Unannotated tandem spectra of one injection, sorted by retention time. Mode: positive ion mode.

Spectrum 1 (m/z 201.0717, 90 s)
75.0312;105 151.0274;115 156.0040;115 158.9652;92 159.0685;101 174.9872;110 177.1258;156 183.0697;119 183.1728;225 185.1184;110 195.1010;179 199.1306;92 201.0751;999

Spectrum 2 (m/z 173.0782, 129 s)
75.0464;131 84.9505;126 97.0311;126 139.0791;76 147.9641;63 149.9610;80 150.0107;405 155.1300;148 173.0788;999

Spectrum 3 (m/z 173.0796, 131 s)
81.0787;110 127.0799;88 128.9489;73 130.0594;59 131.0051;88 146.9288;59 149.9556;55 150.0130;318 155.9784;51 162.0092;154 173.0772;999

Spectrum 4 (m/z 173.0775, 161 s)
121.9958;117 122.0200;210 123.0033;113 138.9859;101 148.9746;137 149.0096;72 157.1066;97 167.0240;81 169.0409;72 173.0764;999

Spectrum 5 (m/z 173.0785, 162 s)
75.0445;51 84.9598;73 122.0147;62 126.9619;73 128.1065;56 132.0064;39 148.0215;53 148.9701;36 149.0221;51 150.0085;272 150.0587;31 151.9044;65 152.0021;62 155.9535;112 161.0984;65 167.0193;62 167.9586;79 173.0789;999

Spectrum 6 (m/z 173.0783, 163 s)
84.9541;95 99.0002;118 111.0121;130 122.0181;87 139.0744;59 149.0240;99 149.9364;67 150.0130;55 173.0794;999

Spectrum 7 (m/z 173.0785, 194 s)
84.0148;117 84.9558;84 122.0191;73 148.9777;98 149.9368;84 150.0166;321 173.0772;999

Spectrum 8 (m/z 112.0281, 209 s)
79.0164;170 84.0158;261 85.0281;64 88.0224;458 88.0500;53 93.0197;999 97.0282;844 99.0208;344 100.0309;121 106.0010;129 106.0140;238 110.0301;136 112.0299;799

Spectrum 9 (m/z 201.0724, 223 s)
91.0395;86 102.9715;133 110.0917;82 112.1239;74 128.9816;51 138.0488;141 138.9919;94 145.0348;67 146.9595;204 149.0126;94 154.9583;98 156.0325;149 159.9691;67 161.0966;90 164.0207;90 167.0551;86 167.0952;82 170.0621;121 176.9655;71 180.0058;102 183.1702;157 184.1772;78 191.0309;118 201.0733;999

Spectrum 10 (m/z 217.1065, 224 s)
86.0666;131 107.0839;80 122.0238;127 123.0810;76 148.9906;68 149.0194;76 153.9543;107 160.0034;72 162.0650;123 163.0154;123 165.0874;107 167.0191;68 179.1095;52 184.9450;60 192.9430;103 193.9500;100 195.0161;263 199.1662;84 199.9996;80 217.1062;999

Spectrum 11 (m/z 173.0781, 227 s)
83.0866;132 149.9400;88 150.0090;62 154.1251;106 161.0639;121 162.0049;59 167.9531;84 168.0271;73 173.0798;999

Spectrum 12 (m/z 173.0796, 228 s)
115.0741;96 120.9806;96 127.0873;93 131.0387;116 142.0555;100 145.0703;106 148.9810;86 150.0152;325 155.9785;80 164.9886;56 165.0098;93 167.9498;73 168.9623;60 169.9859;76 173.0792;999

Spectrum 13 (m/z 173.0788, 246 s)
84.9541;33 89.0577;49 109.0907;55 112.0268;90 117.9342;57 139.0749;85 148.9780;55 149.9349;63 149.9602;57 150.0141;180 159.0690;65 167.9757;87 173.0779;999

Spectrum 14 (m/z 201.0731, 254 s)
91.0370;66 107.0823;90 145.0496;137 154.0206;165 154.9111;85 155.9708;85 158.9939;90 164.1205;99 177.0687;160 177.9755;99 179.0263;108 181.0647;122 183.1781;94 193.0002;127 201.0769;999

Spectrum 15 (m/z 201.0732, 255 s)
90.9496;72 97.0998;64 109.0839;57 130.0943;104 135.0150;68 146.9682;100 159.9676;129 164.9775;47 165.9844;132 170.9591;43 171.0736;72 174.9823;111 191.0055;97 201.0718;999

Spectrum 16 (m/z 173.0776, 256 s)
79.0204;89 83.0855;80 95.0487;115 120.9496;133 120.9743;80 155.1025;111 162.0084;160 173.0774;999

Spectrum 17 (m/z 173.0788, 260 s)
128.0738;81 132.0615;111 137.0608;57 138.0709;99 150.0151;45 167.0134;117 173.0791;999

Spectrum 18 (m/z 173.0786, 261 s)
115.0717;157 131.9957;114 144.0068;106 149.9969;72 150.0172;203 155.1013;80 168.9867;131 173.0778;999

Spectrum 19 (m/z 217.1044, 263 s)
111.1171;70 137.0144;58 147.0320;99 152.9957;45 165.1300;82 183.0187;74 184.9561;74 193.9839;115 194.9941;103 195.0598;132 199.0596;82 207.0305;140 215.1082;74 217.1068;999

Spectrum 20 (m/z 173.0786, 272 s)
139.0763;76 140.9766;97 146.9823;105 149.0168;105 150.0188;126 153.0870;135 153.9575;122 157.0123;122 163.0040;101 168.0250;114 171.0647;84 173.0781;999

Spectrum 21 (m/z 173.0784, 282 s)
118.9807;86 137.0526;98 143.0402;89 149.0647;63 149.9429;63 150.0113;194 153.0363;57 173.0769;999

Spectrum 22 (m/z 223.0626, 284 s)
83.0480;116 95.9502;58 99.9863;97 107.0575;87 125.0948;106 133.0848;130 135.0832;82 143.0011;97 163.0085;116 167.0323;130 169.9415;97 177.0951;87 182.9814;121 193.9843;63 204.1484;101 208.0399;53 209.0394;154 220.0467;261 223.0628;999

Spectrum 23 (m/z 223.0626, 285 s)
84.9626;70 90.9458;63 119.0868;70 137.0568;63 160.0519;80 161.0164;93 161.0690;123 167.0199;80 167.0353;73 167.1024;53 172.9864;106 185.9253;37 186.9869;66 190.0342;66 191.0078;76 195.0018;50 197.9754;83 200.0031;83 200.0949;96 202.9555;76 205.0823;66 207.0423;113 207.9839;86 208.0304;103 214.9825;80 218.0673;40 219.0266;76 223.0622;999

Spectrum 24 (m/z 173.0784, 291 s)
126.0443;75 130.9662;48 131.0259;45 149.0405;66 150.0132;190 151.0283;72 153.0074;81 160.9835;42 171.0680;117 173.0789;999

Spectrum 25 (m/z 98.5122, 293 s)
87.0063;432 93.0188;114 96.0093;999

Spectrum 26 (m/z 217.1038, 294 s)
134.9711;63 156.0163;39 179.0796;88 180.9660;186 200.9621;67 201.0666;70 217.1016;999

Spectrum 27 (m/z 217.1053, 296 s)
74.9758;72 146.9573;50 166.0015;61 169.9526;75 177.0116;111 180.0739;75 190.9517;72 193.9868;139 206.0175;97 213.9607;45 217.1068;999

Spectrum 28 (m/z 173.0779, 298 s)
84.9602;75 98.9972;87 115.0349;62 148.9768;178 150.0174;91 153.9550;153 162.0595;50 165.0321;91 166.9504;83 167.0071;108 173.0782;999

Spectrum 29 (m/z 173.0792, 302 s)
109.1012;88 130.9712;81 131.9547;73 137.0212;114 149.9885;59 150.0173;195 155.9729;110 162.0105;48 167.0294;121 167.9233;66 169.9509;44 173.0789;999

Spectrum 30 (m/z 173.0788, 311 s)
149.9396;153 149.9857;65 167.9609;134 173.0769;999

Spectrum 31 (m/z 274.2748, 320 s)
88.0761;39 135.1215;46 160.0267;54 170.9635;32 177.0173;45 186.9888;25 188.9477;57 199.0029;71 212.9351;36 217.0351;55 250.9066;38 255.1084;36 256.1839;30 256.2562;91 257.7569;39 259.0269;52 274.2781;999

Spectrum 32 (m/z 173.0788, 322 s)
106.0257;89 135.9781;92 137.0952;105 141.0038;39 148.9769;50 149.0100;60 150.0135;290 161.0650;89 165.0097;71 167.0195;50 167.9524;42 171.0639;65 173.0798;999

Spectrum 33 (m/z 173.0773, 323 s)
118.9419;86 127.1035;131 142.0419;131 143.9980;98 147.0797;82 149.0126;115 150.0138;82 157.0786;53 167.9388;131 173.0775;999

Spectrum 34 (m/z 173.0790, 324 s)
75.0477;57 80.9929;61 113.9651;72 117.9529;79 140.0276;43 148.9679;43 148.9868;93 149.0197;54 149.9395;47 150.0150;161 154.9612;86 166.0077;115 173.0779;999

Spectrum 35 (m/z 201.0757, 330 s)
91.0373;130 111.9768;185 119.9509;140 135.9897;55 143.0101;130 146.9609;70 147.0452;90 148.0894;90 169.0917;155 175.0365;160 176.9744;120 181.1285;95 187.0504;130 188.9988;130 196.0179;110 196.9968;160 201.0749;999

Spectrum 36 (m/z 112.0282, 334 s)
84.0153;137 88.0227;109 93.0210;999 97.0109;215 97.0290;304 98.0084;94 99.0202;531 102.0273;164 103.0205;125 106.0162;90 107.0129;98 112.0256;355

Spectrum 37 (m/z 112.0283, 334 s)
88.0065;101 90.0092;101 93.0197;999 96.0059;101 97.0122;105 99.0210;87 106.0117;271 112.0272;489

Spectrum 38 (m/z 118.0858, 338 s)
78.5212;121 108.5190;150 118.0877;999

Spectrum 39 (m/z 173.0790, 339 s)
109.1002;78 115.0370;87 131.9534;82 145.0671;101 150.0133;179 151.0464;142 151.9362;87 153.9685;124 161.0697;96 161.1869;147 167.0265;87 173.0753;999

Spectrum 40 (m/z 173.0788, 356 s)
116.0000;106 130.0110;124 130.0571;83 131.0594;166 137.0949;115 151.9664;69 158.0639;129 162.0585;184 168.0296;143 173.0800;999

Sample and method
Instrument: maXis 4G
This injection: run type: blank
Dataset: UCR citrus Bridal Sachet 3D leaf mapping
